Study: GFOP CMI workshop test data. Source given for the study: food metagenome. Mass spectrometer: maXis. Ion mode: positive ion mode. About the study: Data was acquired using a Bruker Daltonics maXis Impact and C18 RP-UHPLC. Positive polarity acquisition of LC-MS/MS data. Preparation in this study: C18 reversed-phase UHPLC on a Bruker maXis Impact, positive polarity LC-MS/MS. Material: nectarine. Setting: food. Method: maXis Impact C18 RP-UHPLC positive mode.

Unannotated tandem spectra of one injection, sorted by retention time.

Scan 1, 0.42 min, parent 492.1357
	m/z 124.0390: 1000
	m/z 286.0928: 845
	m/z 287.0964: 137
	m/z 125.0425: 71
	m/z 250.0717: 32
	m/z 288.1021: 27
	m/z 106.0285: 26
	m/z 268.0816: 26

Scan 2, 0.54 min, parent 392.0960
	m/z 392.0973: 1000
	m/z 230.0421: 915
	m/z 203.0530: 335
	m/z 164.0717: 166
	m/z 231.0830: 156
	m/z 146.0578: 139
	m/z 231.0429: 104
	m/z 163.0411: 98
	m/z 213.0388: 83
	m/z 210.0760: 60
	m/z 168.0407: 48
	m/z 201.0358: 41

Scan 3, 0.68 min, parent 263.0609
	m/z 114.0081: 1000
	m/z 140.0048: 660
	m/z 128.0228: 369
	m/z 154.0204: 323
	m/z 208.9981: 279
	m/z 126.0068: 274
	m/z 190.9856: 210
	m/z 162.9921: 180
	m/z 105.0018: 160
	m/z 100.0094: 147
	m/z 182.0324: 134
	m/z 168.0176: 124
	m/z 131.0018: 122
	m/z 123.0102: 108
	m/z 172.9756: 107
	m/z 127.0134: 107
	m/z 149.0112: 103
	m/z 177.0075: 98

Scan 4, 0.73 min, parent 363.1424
	m/z 304.0924: 1000
	m/z 203.0525: 499
	m/z 278.1156: 417
	m/z 260.1028: 274
	m/z 305.0961: 183
	m/z 185.0422: 169
	m/z 86.0354: 106
	m/z 158.9945: 78
	m/z 191.0247: 72
	m/z 177.0072: 70
	m/z 219.0798: 70
	m/z 232.1084: 67
	m/z 204.0542: 65
	m/z 237.0310: 64
	m/z 113.0683: 63
	m/z 148.0405: 61
	m/z 219.0106: 61
	m/z 107.0483: 55

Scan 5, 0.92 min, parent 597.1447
	m/z 243.0486: 1000
	m/z 377.0880: 345
	m/z 163.0382: 173
	m/z 378.0863: 91
	m/z 359.0814: 73
	m/z 215.0544: 59
	m/z 244.0502: 52
	m/z 311.0655: 49
	m/z 185.0197: 42
	m/z 164.0425: 41
	m/z 329.0861: 41
	m/z 197.0392: 40
	m/z 379.0910: 37
	m/z 197.0844: 33
	m/z 303.0361: 28
	m/z 375.1189: 26

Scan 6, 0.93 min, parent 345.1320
	m/z 345.1312: 1000
	m/z 302.1297: 488
	m/z 259.1191: 347
	m/z 327.1193: 272
	m/z 132.0432: 262
	m/z 284.1155: 260
	m/z 150.0580: 95
	m/z 232.1083: 95
	m/z 133.0466: 90
	m/z 242.0903: 90
	m/z 303.1273: 74
	m/z 134.0609: 72
	m/z 285.1140: 68
	m/z 151.0603: 67
	m/z 277.1289: 59
	m/z 163.0752: 52
	m/z 328.1267: 51
	m/z 137.0607: 50

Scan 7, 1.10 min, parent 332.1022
	m/z 133.0650: 1000
	m/z 149.0584: 153
	m/z 134.0679: 123
	m/z 105.0694: 112
	m/z 237.0289: 90
	m/z 105.0325: 55
	m/z 103.0523: 35
	m/z 219.0162: 29

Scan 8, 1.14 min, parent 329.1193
	m/z 133.0642: 1000
	m/z 149.0590: 226
	m/z 147.0449: 165
	m/z 134.0696: 152
	m/z 105.0704: 109
	m/z 167.0645: 77
	m/z 146.9980: 64
	m/z 105.0336: 52
	m/z 133.0285: 46

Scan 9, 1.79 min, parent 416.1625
	m/z 321.0862: 1000
	m/z 237.0291: 464
	m/z 303.0783: 329
	m/z 219.0172: 305
	m/z 85.0280: 144
	m/z 322.0912: 135
	m/z 405.1450: 134
	m/z 201.0082: 88
	m/z 145.0524: 84
	m/z 127.0405: 80
	m/z 219.0520: 75
	m/z 237.0640: 74
	m/z 189.0078: 70
	m/z 195.0555: 70
	m/z 143.0019: 67
	m/z 179.0244: 66
	m/z 161.0148: 65
	m/z 261.0643: 63

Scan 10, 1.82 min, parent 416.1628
	m/z 321.0861: 1000
	m/z 237.0286: 422
	m/z 219.0172: 321
	m/z 303.0760: 230
	m/z 201.0072: 154
	m/z 405.1439: 135
	m/z 322.0876: 125
	m/z 339.0972: 97
	m/z 255.0501: 94
	m/z 145.0481: 92
	m/z 85.0274: 87
	m/z 219.0562: 84
	m/z 161.0115: 80
	m/z 195.0537: 75
	m/z 98.9751: 74
	m/z 127.0383: 67
	m/z 97.0283: 58
	m/z 261.0627: 55

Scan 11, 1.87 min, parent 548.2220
	m/z 287.1102: 1000
	m/z 185.0419: 170
	m/z 321.0857: 114
	m/z 288.1140: 80
	m/z 405.1444: 45
	m/z 145.0495: 26
	m/z 303.0750: 24

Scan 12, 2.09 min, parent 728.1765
	m/z 377.0849: 1000
	m/z 163.0391: 500
	m/z 378.0875: 120
	m/z 355.1052: 91
	m/z 164.0416: 53
	m/z 374.0775: 39
	m/z 215.0514: 25
	m/z 379.0919: 22

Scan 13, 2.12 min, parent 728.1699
	m/z 377.0851: 1000
	m/z 163.0388: 492
	m/z 378.0872: 148
	m/z 355.1007: 91
	m/z 164.0420: 55
	m/z 374.0803: 24
	m/z 379.0896: 24
	m/z 359.0724: 21
	m/z 215.0534: 20

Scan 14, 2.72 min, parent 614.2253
	m/z 435.1176: 1000
	m/z 314.0768: 512
	m/z 537.1859: 444
	m/z 351.0615: 275
	m/z 219.0192: 206
	m/z 333.0506: 202
	m/z 436.1217: 201
	m/z 145.0487: 119
	m/z 538.1904: 111
	m/z 248.0508: 101
	m/z 115.0383: 97
	m/z 177.0072: 89
	m/z 365.1111: 88
	m/z 453.1234: 83
	m/z 97.0277: 77
	m/z 245.0323: 77
	m/z 203.0238: 67
	m/z 291.0359: 65

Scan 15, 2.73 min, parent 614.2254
	m/z 435.1181: 1000
	m/z 537.1863: 427
	m/z 314.0755: 367
	m/z 351.0604: 334
	m/z 333.0505: 293
	m/z 219.0182: 218
	m/z 115.0378: 189
	m/z 436.1210: 184
	m/z 133.0505: 119
	m/z 145.0500: 109
	m/z 538.1889: 104
	m/z 365.1119: 103
	m/z 97.0274: 93
	m/z 189.0055: 83
	m/z 158.9968: 83
	m/z 245.0341: 81
	m/z 453.1249: 80
	m/z 416.1485: 75

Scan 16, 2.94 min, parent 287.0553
	m/z 287.0565: 1000
	m/z 201.0529: 162
	m/z 135.0445: 138
	m/z 213.0528: 41
	m/z 173.0603: 40

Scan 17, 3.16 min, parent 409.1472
	m/z 339.1111: 1000
	m/z 209.1223: 597
	m/z 277.0768: 590
	m/z 191.1079: 489
	m/z 321.1008: 459
	m/z 323.1130: 413
	m/z 357.1266: 367
	m/z 295.0811: 361
	m/z 227.1281: 318
	m/z 247.0941: 308
	m/z 167.1060: 272
	m/z 131.0879: 269
	m/z 367.1194: 256

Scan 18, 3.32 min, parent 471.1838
	m/z 471.1824: 1000
	m/z 306.1384: 352
	m/z 468.1903: 289
	m/z 396.1417: 281
	m/z 311.0561: 268
	m/z 305.1363: 246
	m/z 469.1729: 205
	m/z 307.1407: 119
	m/z 397.1395: 115
	m/z 189.0527: 85
	m/z 395.1308: 58
	m/z 201.0432: 55
	m/z 147.0790: 50
	m/z 421.1410: 49
	m/z 312.0603: 47

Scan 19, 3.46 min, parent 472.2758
	m/z 325.1327: 1000
	m/z 307.1234: 624
	m/z 265.1148: 519
	m/z 177.0060: 472
	m/z 283.1219: 440
	m/z 158.9963: 347
	m/z 111.0445: 344
	m/z 455.2533: 335
	m/z 155.0723: 300
	m/z 133.0850: 280
	m/z 116.9865: 236
	m/z 445.1834: 233
	m/z 137.0595: 227

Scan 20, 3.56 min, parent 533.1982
	m/z 533.2000: 1000
	m/z 366.1276: 120
	m/z 251.0735: 41
	m/z 367.1328: 28
	m/z 352.0478: 27
	m/z 207.1020: 25
	m/z 260.0795: 21
	m/z 365.1216: 21
	m/z 371.1547: 19
	m/z 247.1016: 18

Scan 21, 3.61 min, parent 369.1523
	m/z 207.1000: 1000
	m/z 369.1519: 371
	m/z 185.0413: 309
	m/z 163.0396: 188
	m/z 208.1052: 135
	m/z 145.0296: 85
	m/z 241.0720: 67
	m/z 259.0798: 51
	m/z 177.0574: 50

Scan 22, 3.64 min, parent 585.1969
	m/z 271.0968: 1000
	m/z 303.0872: 939
	m/z 151.0391: 227
	m/z 423.1467: 211
	m/z 304.0924: 177
	m/z 272.1012: 164
	m/z 193.0483: 134
	m/z 133.0655: 108
	m/z 121.0641: 106
	m/z 165.0548: 88
	m/z 285.0771: 86
	m/z 123.0406: 77
	m/z 211.0963: 70
	m/z 107.0468: 62
	m/z 424.1447: 59
	m/z 169.0512: 58
	m/z 139.0386: 49
	m/z 147.0422: 38

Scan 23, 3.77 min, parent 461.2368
	m/z 461.2360: 1000
	m/z 459.1921: 116
	m/z 297.1381: 95
	m/z 303.0484: 49
	m/z 315.1484: 32
	m/z 279.1270: 25
	m/z 299.1793: 22
	m/z 298.1403: 17
	m/z 145.0627: 14
	m/z 248.1303: 14
	m/z 420.2141: 12
	m/z 85.0277: 12
	m/z 203.0560: 12
	m/z 231.1019: 11
	m/z 281.1689: 11
	m/z 443.2236: 10
	m/z 202.1258: 9
	m/z 300.1847: 9

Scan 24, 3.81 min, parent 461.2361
	m/z 303.0505: 1000
	m/z 461.2344: 504
	m/z 304.0536: 70
	m/z 299.0916: 57
	m/z 459.2224: 40
	m/z 302.9943: 38
	m/z 185.1143: 35
	m/z 248.1263: 35
	m/z 275.0837: 31
	m/z 231.0947: 24
	m/z 285.0356: 23

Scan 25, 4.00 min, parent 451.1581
	m/z 451.1581: 1000
	m/z 191.0346: 584
	m/z 287.0558: 474
	m/z 301.0706: 102
	m/z 123.0453: 93
	m/z 288.0573: 92
	m/z 259.0622: 89
	m/z 137.0231: 69
	m/z 147.0456: 67
	m/z 313.0693: 67
	m/z 317.0676: 61
	m/z 237.0261: 57
	m/z 165.0566: 49
	m/z 163.0390: 48
	m/z 219.0190: 47
	m/z 411.1122: 44
	m/z 192.0361: 42
	m/z 243.0684: 41

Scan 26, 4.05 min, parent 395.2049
	m/z 395.2041: 1000
	m/z 393.1884: 259
	m/z 167.0689: 34
	m/z 217.1616: 25
	m/z 158.9968: 14
	m/z 161.0939: 14
	m/z 258.0794: 12
	m/z 133.0986: 11
	m/z 383.1035: 11
	m/z 203.0586: 10
	m/z 237.0275: 10
	m/z 151.1132: 10
	m/z 109.1027: 9
	m/z 169.1190: 9
	m/z 219.0139: 9

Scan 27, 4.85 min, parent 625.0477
	m/z 622.0281: 1000
	m/z 623.0308: 165
	m/z 540.0048: 101
	m/z 477.9897: 38
	m/z 558.0136: 30

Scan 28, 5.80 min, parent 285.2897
	m/z 240.2332: 1000
	m/z 201.0557: 273
	m/z 241.2363: 174
	m/z 285.2910: 94
	m/z 135.0437: 88
	m/z 183.1752: 76
	m/z 143.0500: 69
	m/z 171.0466: 63
	m/z 95.0868: 41

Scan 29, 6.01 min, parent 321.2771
	m/z 209.1514: 1000
	m/z 321.2776: 185
	m/z 210.1521: 114
	m/z 127.0704: 50
	m/z 139.0709: 47

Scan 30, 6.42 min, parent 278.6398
	m/z 184.0730: 1000
	m/z 124.9993: 708
	m/z 240.0992: 268
	m/z 104.1060: 224
	m/z 216.9772: 209
	m/z 154.9401: 182
	m/z 181.0257: 167
	m/z 180.9578: 162
	m/z 198.9683: 162
	m/z 112.9900: 142
	m/z 131.0020: 138
	m/z 190.9639: 127
	m/z 86.0954: 113
	m/z 136.9285: 108
	m/z 172.9566: 106
	m/z 185.0762: 106
	m/z 146.9963: 105
	m/z 98.9844: 98

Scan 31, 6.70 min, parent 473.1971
	m/z 337.2728: 1000
	m/z 473.1977: 151
	m/z 337.2015: 119
	m/z 81.0686: 86
	m/z 228.9843: 54
	m/z 306.2719: 54

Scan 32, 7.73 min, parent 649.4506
	m/z 649.4497: 1000
	m/z 337.1011: 22

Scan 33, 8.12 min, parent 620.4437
	m/z 540.0058: 1000
	m/z 620.4441: 879
	m/z 558.0153: 413
	m/z 477.9887: 380
	m/z 415.9708: 237
	m/z 393.9712: 235
	m/z 455.9866: 229
	m/z 475.9947: 227
	m/z 413.9775: 175
	m/z 541.0071: 167
	m/z 451.2671: 80
	m/z 478.9833: 74
	m/z 397.2644: 59
	m/z 457.9830: 54
	m/z 353.9591: 54
	m/z 351.9577: 50
	m/z 383.2474: 44
	m/z 289.9454: 43

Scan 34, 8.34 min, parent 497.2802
	m/z 494.5654: 1000
	m/z 497.2816: 750
	m/z 495.5705: 375
	m/z 441.2237: 127
	m/z 203.0528: 63

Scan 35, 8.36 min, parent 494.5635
	m/z 494.5656: 1000
	m/z 363.1743: 242
	m/z 307.1098: 179
	m/z 441.2145: 130
	m/z 419.2354: 90
	m/z 364.1754: 53

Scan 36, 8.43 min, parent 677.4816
	m/z 677.4817: 1000
	m/z 184.0715: 50
	m/z 365.1063: 25

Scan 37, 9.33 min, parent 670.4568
	m/z 670.4510: 1000
	m/z 622.0238: 59
	m/z 365.1077: 55
	m/z 505.3430: 51

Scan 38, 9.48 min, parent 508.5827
	m/z 508.5823: 1000
	m/z 203.0556: 38

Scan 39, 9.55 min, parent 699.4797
	m/z 699.4751: 1000
	m/z 575.4987: 184
	m/z 577.5186: 130
	m/z 603.5367: 77
	m/z 389.2450: 54
	m/z 389.2734: 54
	m/z 265.2523: 53
	m/z 263.2382: 46
	m/z 576.5018: 43
	m/z 239.2372: 41

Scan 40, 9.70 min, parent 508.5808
	m/z 508.5826: 1000

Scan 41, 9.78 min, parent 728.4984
	m/z 728.4982: 1000
	m/z 603.5367: 330
	m/z 149.0001: 264
	m/z 599.4988: 219
	m/z 184.0756: 173
	m/z 601.5139: 170
	m/z 337.1044: 148
	m/z 725.5065: 144
	m/z 308.2921: 138
	m/z 578.5186: 98
	m/z 604.5417: 91
	m/z 365.1068: 78
	m/z 726.5265: 71
	m/z 726.4951: 67
	m/z 247.2446: 63
	m/z 577.5221: 56

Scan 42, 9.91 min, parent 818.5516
	m/z 579.4620: 1000
	m/z 580.4641: 351
	m/z 142.1218: 330
	m/z 720.4833: 147
	m/z 581.4680: 86
	m/z 225.1854: 77
	m/z 267.1949: 57
	m/z 249.1834: 52
	m/z 816.5484: 52
	m/z 243.1961: 52
	m/z 721.4904: 49
	m/z 817.0509: 38
	m/z 341.2340: 31
	m/z 143.1259: 31
	m/z 677.5360: 31
	m/z 313.2731: 24
	m/z 550.4545: 23
	m/z 184.0762: 22

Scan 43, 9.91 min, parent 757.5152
	m/z 184.0734: 1000
	m/z 757.5172: 176
	m/z 185.0774: 27

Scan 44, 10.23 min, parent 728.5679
	m/z 262.2534: 1000
	m/z 148.9978: 402
	m/z 599.4985: 360
	m/z 725.5091: 347
	m/z 603.5305: 338
	m/z 530.4909: 252
	m/z 601.5235: 250
	m/z 263.2560: 244
	m/z 548.5035: 234
	m/z 600.5059: 176
	m/z 276.2712: 174
	m/z 280.2649: 157
	m/z 604.5351: 157
	m/z 531.4982: 152
	m/z 250.2586: 117
	m/z 308.2958: 116
	m/z 245.2266: 112
	m/z 726.5060: 108

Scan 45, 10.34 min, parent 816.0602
	m/z 816.0634: 1000
	m/z 814.5511: 88
	m/z 184.0735: 65
	m/z 813.5097: 62
	m/z 389.2501: 60
	m/z 563.3805: 56
	m/z 505.3304: 50
	m/z 447.2982: 43
	m/z 157.1027: 37
	m/z 117.0884: 35
	m/z 795.5416: 33
	m/z 621.4126: 30
	m/z 687.6418: 25
	m/z 175.1391: 25
	m/z 365.1049: 25
	m/z 99.0807: 24
	m/z 814.4810: 24
	m/z 185.0817: 23

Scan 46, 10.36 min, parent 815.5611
	m/z 815.5580: 1000
	m/z 505.3297: 49
	m/z 447.2932: 49
	m/z 117.0910: 42
	m/z 689.6401: 42
	m/z 365.1057: 34
	m/z 679.4803: 32
	m/z 175.1377: 31
	m/z 563.3710: 31
	m/z 186.1223: 28
	m/z 621.4096: 27
	m/z 735.4869: 24
	m/z 184.0764: 24
	m/z 313.1996: 23
	m/z 564.3804: 23
	m/z 389.2533: 22
	m/z 737.4967: 21
	m/z 795.5295: 21

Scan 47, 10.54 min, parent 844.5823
	m/z 844.5821: 1000
	m/z 447.2927: 50
	m/z 563.3741: 45
	m/z 621.4213: 39
	m/z 389.2551: 35
	m/z 659.5995: 33
	m/z 365.1044: 32
	m/z 737.4918: 30
	m/z 505.3411: 28
	m/z 186.1215: 27
	m/z 175.1341: 16
	m/z 184.0755: 16
	m/z 842.5911: 15
	m/z 561.3551: 14
	m/z 564.3817: 14

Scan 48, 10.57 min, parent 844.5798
	m/z 844.5822: 1000
	m/z 117.0919: 40
	m/z 184.0760: 40
	m/z 505.3353: 38
	m/z 175.1326: 32
	m/z 389.2457: 32
	m/z 679.4684: 27
	m/z 365.1143: 26
	m/z 157.1024: 26
	m/z 563.3744: 26
	m/z 186.1224: 25
	m/z 244.1743: 23
	m/z 621.4203: 22
	m/z 447.2959: 22
	m/z 737.4989: 21
	m/z 203.0523: 20
	m/z 87.0427: 20

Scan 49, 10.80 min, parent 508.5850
	m/z 508.5822: 1000
	m/z 203.0578: 46

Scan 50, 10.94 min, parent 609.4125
	m/z 609.4106: 1000
	m/z 365.1082: 99
	m/z 203.0532: 81
	m/z 389.2540: 59
	m/z 447.2982: 59
	m/z 309.2961: 51

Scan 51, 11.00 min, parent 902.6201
	m/z 902.6226: 1000
	m/z 736.4935: 174
	m/z 737.4941: 88
	m/z 164.0092: 66
	m/z 693.4417: 60
	m/z 679.4615: 38
	m/z 573.4812: 34
	m/z 447.2876: 33
	m/z 595.4650: 32
	m/z 795.5471: 31
	m/z 117.0895: 26
	m/z 621.4044: 25
	m/z 186.1258: 25
	m/z 564.3823: 22
	m/z 853.5919: 22
	m/z 244.1678: 22
	m/z 115.0732: 21
	m/z 505.3312: 21

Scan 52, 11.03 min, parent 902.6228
	m/z 902.6207: 1000
	m/z 736.4894: 290
	m/z 737.4910: 105
	m/z 164.0118: 82
	m/z 693.4414: 71
	m/z 595.4724: 67
	m/z 573.4881: 61
	m/z 447.2936: 52
	m/z 563.3714: 49
	m/z 738.5065: 40
	m/z 505.3439: 40
	m/z 679.4565: 36
	m/z 120.9653: 30
	m/z 99.0816: 29
	m/z 795.5724: 29
	m/z 117.0899: 29
	m/z 736.4272: 28

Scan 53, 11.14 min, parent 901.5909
	m/z 901.5958: 1000
	m/z 736.4843: 271
	m/z 87.0442: 65
	m/z 649.4130: 59
	m/z 595.4667: 54
	m/z 164.0075: 52
	m/z 737.4893: 52
	m/z 475.2861: 49
	m/z 693.4400: 49
	m/z 823.5308: 49
	m/z 591.3789: 48
	m/z 365.1049: 48
	m/z 765.4900: 41
	m/z 533.3283: 39
	m/z 417.2526: 37
	m/z 203.1290: 34
	m/z 707.4623: 34
	m/z 258.1614: 29

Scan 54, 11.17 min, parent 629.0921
	m/z 629.0934: 1000
	m/z 447.2957: 55
	m/z 365.1040: 49
	m/z 409.2727: 47
	m/z 563.3831: 39
	m/z 505.3358: 33
	m/z 389.2486: 31
	m/z 467.3096: 28
	m/z 438.7979: 24

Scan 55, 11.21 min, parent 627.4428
	m/z 505.3296: 1000
	m/z 624.0336: 919
	m/z 624.7563: 892
	m/z 624.4235: 889
	m/z 389.2592: 716
	m/z 621.4181: 476
	m/z 467.3051: 422
	m/z 331.2134: 406
	m/z 447.2863: 399
	m/z 313.1983: 372
	m/z 380.2462: 362
	m/z 117.0875: 355
	m/z 563.3756: 328
	m/z 583.3802: 297
	m/z 525.3508: 277
	m/z 467.8078: 267
	m/z 564.3836: 260
	m/z 203.0571: 257

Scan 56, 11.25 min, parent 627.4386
	m/z 624.4215: 1000
	m/z 624.0349: 633
	m/z 624.7583: 540
	m/z 624.0938: 503
	m/z 505.3352: 396
	m/z 438.2860: 309
	m/z 447.2963: 308
	m/z 438.7903: 247
	m/z 190.9022: 237
	m/z 186.1243: 224
	m/z 621.4098: 207
	m/z 625.0754: 202
	m/z 563.3821: 163
	m/z 409.7603: 150
	m/z 496.8318: 150
	m/z 467.3034: 145
	m/z 625.3949: 143
	m/z 561.3690: 138

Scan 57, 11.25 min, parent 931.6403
	m/z 931.6396: 1000
	m/z 621.4221: 63
	m/z 164.0071: 58
	m/z 762.5115: 53
	m/z 389.2559: 51
	m/z 365.1064: 50
	m/z 186.1232: 47
	m/z 244.1720: 39
	m/z 737.5048: 38
	m/z 928.6449: 37
	m/z 759.4689: 36
	m/z 795.5269: 36
	m/z 533.3331: 35
	m/z 505.3369: 34
	m/z 475.2874: 31
	m/z 766.4976: 31
	m/z 929.6376: 31
	m/z 115.0777: 30

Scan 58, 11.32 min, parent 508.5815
	m/z 508.5827: 1000
	m/z 203.0527: 53
	m/z 365.1013: 29
	m/z 506.5685: 26

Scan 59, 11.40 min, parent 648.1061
	m/z 648.1057: 1000
	m/z 365.1049: 53
	m/z 447.2964: 44
	m/z 438.2800: 42
	m/z 409.2673: 40
	m/z 351.2260: 40
	m/z 467.8146: 39
	m/z 389.2464: 38
	m/z 505.3372: 38
	m/z 203.0509: 33
	m/z 157.1024: 31
	m/z 621.4211: 29
	m/z 496.3334: 26
	m/z 185.0496: 26
	m/z 622.4190: 25
	m/z 157.1201: 25
	m/z 313.2027: 25

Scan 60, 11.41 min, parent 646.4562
	m/z 365.1098: 1000
	m/z 643.4343: 970
	m/z 438.2928: 757
	m/z 643.7772: 753
	m/z 313.1975: 528
	m/z 621.4201: 528
	m/z 563.3861: 519
	m/z 215.1455: 502
	m/z 371.2370: 464
	m/z 117.0911: 408
	m/z 447.2952: 345
